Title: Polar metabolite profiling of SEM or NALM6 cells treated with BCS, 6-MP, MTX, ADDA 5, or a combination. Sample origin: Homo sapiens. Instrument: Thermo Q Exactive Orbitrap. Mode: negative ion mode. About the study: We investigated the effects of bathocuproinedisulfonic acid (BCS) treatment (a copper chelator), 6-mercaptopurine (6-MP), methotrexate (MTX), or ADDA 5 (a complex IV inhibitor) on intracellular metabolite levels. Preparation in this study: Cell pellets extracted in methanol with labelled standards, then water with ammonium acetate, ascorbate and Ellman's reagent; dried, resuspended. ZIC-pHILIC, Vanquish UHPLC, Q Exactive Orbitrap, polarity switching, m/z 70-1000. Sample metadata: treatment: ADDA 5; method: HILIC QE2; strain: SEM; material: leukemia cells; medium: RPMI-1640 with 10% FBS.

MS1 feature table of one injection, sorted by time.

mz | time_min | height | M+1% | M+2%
206.031 | 9.52 | 2.7e5 | - | -
251.041 | 9.52 | 2.3e5 | - | -
259.057 | 9.52 | 2.0e5 | - | -
505.064 | 9.52 | 1.8e5 | - | -
460.078 | 9.52 | 1.8e5 | - | -
362.110 | 9.52 | 1.8e5 | - | -
331.048 | 9.52 | 1.6e5 | - | -
309.046 | 9.52 | 1.6e5 | - | -
362.992 | 9.52 | 1.6e5 | - | -
567.029 | 9.52 | 1.4e5 | - | -
373.058 | 9.52 | 1.4e5 | - | -
376.088 | 9.52 | 1.3e5 | - | -
327.034 | 9.54 | 2.8e5 | - | -
292.067 | 9.54 | 1.3e6 | - | -
534.123 | 9.54 | 1.2e6 | 20 | 8
219.052 | 9.54 | 6.0e5 | - | -
201.022 | 9.54 | 4.6e5 | - | -
468.099 | 9.54 | 4.0e5 | 31 | -
262.057 | 9.54 | 3.3e5 | - | -
88.004 | 9.54 | 3.2e5 | - | -
349.041 | 9.54 | 2.9e5 | - | -
165.020 | 9.54 | 2.6e5 | - | -
168.013 | 9.54 | 2.5e5 | - | -
360.094 | 9.54 | 2.5e5 | - | -
383.977 | 9.54 | 2.0e5 | - | -
563.950 | 9.54 | 2.0e5 | - | -
551.070 | 9.54 | 2.0e5 | - | -
259.977 | 9.54 | 1.9e5 | - | -
341.073 | 9.54 | 1.8e5 | - | -
116.037 | 9.54 | 1.7e5 | - | -
278.052 | 9.54 | 1.7e5 | - | -
433.063 | 9.54 | 1.7e5 | - | -
284.267 | 9.54 | 1.5e5 | - | -
473.117 | 9.54 | 1.5e5 | - | -
473.153 | 9.54 | 1.4e5 | - | -
347.073 | 9.54 | 1.3e5 | - | -
250.057 | 9.54 | 1.3e5 | - | -
389.053 | 9.54 | 1.3e5 | - | -
284.041 | 9.54 | 1.3e5 | - | -
290.052 | 9.54 | 1.3e5 | - | -
573.031 | 9.57 | 8.4e5 | 31 | 10
386.066 | 9.57 | 7.1e5 | 36 | -
175.011 | 9.57 | 6.5e5 | - | -
344.060 | 9.57 | 5.9e5 | - | -
146.040 | 9.57 | 5.6e5 | - | -
74.025 | 9.57 | 5.3e5 | - | -
88.988 | 9.57 | 4.3e5 | - | -
125.026 | 9.57 | 2.9e5 | - | -
545.136 | 9.57 | 2.7e5 | 34 | -
410.102 | 9.57 | 2.4e5 | - | -
233.155 | 9.57 | 2.3e5 | - | -
295.067 | 9.57 | 2.2e5 | - | -
344.048 | 9.57 | 2.1e5 | - | -
314.052 | 9.57 | 2.0e5 | - | -
281.051 | 9.57 | 1.6e5 | - | -
517.131 | 9.57 | 1.4e5 | - | -
230.079 | 9.59 | 1.5e5 | - | -
319.078 | 9.59 | 6.6e5 | 18 | -
589.026 | 9.59 | 4.4e5 | - | -
338.073 | 9.59 | 4.2e5 | 14 | -
287.041 | 9.59 | 4.2e5 | - | -
317.032 | 9.59 | 4.0e5 | 27 | -
408.059 | 9.59 | 3.9e5 | - | -
337.041 | 9.59 | 2.9e5 | - | -
321.083 | 9.59 | 2.0e5 | - | -
152.061 | 9.62 | 1.3e6 | - | -
550.117 | 9.62 | 7.7e5 | 27 | 5
249.061 | 9.62 | 4.5e5 | - | -
147.044 | 9.62 | 4.3e5 | - | -
405.068 | 9.62 | 3.8e5 | - | -
185.987 | 9.62 | 3.4e5 | - | -
315.081 | 9.62 | 3.4e5 | 6 | -
134.051 | 9.62 | 2.9e5 | - | -
208.047 | 9.62 | 2.8e5 | - | -
311.014 | 9.62 | 2.3e5 | - | -
505.143 | 9.62 | 2.2e5 | - | -
409.008 | 9.62 | 1.8e5 | - | -
345.047 | 9.62 | 1.5e5 | - | -
893.225 | 9.62 | 1.5e5 | - | -
355.052 | 9.62 | 1.5e5 | - | -
315.069 | 9.62 | 1.4e5 | - | -
306.007 | 9.62 | 1.3e5 | - | -
417.067 | 9.62 | 1.3e5 | - | -
78.959 | 9.64 | 1.3e6 | - | -
168.029 | 9.64 | 1.0e6 | - | -
154.016 | 9.64 | 4.7e5 | - | -
185.970 | 9.64 | 2.7e5 | - | -
229.036 | 9.64 | 2.2e5 | - | -
171.140 | 9.64 | 2.2e5 | - | -
142.016 | 9.64 | 2.0e5 | - | -
152.036 | 9.64 | 1.9e5 | - | -
108.043 | 9.64 | 1.5e5 | - | -
183.014 | 9.64 | 1.3e5 | - | -
262.018 | 9.66 | 4.3e5 | 19 | -
396.998 | 9.66 | 1.7e6 | 19 | 8
214.049 | 9.66 | 1.2e6 | - | -
104.036 | 9.66 | 6.8e5 | - | -
283.264 | 9.66 | 6.8e5 | - | -
329.112 | 9.66 | 5.5e5 | - | -
139.024 | 9.66 | 4.8e5 | - | -
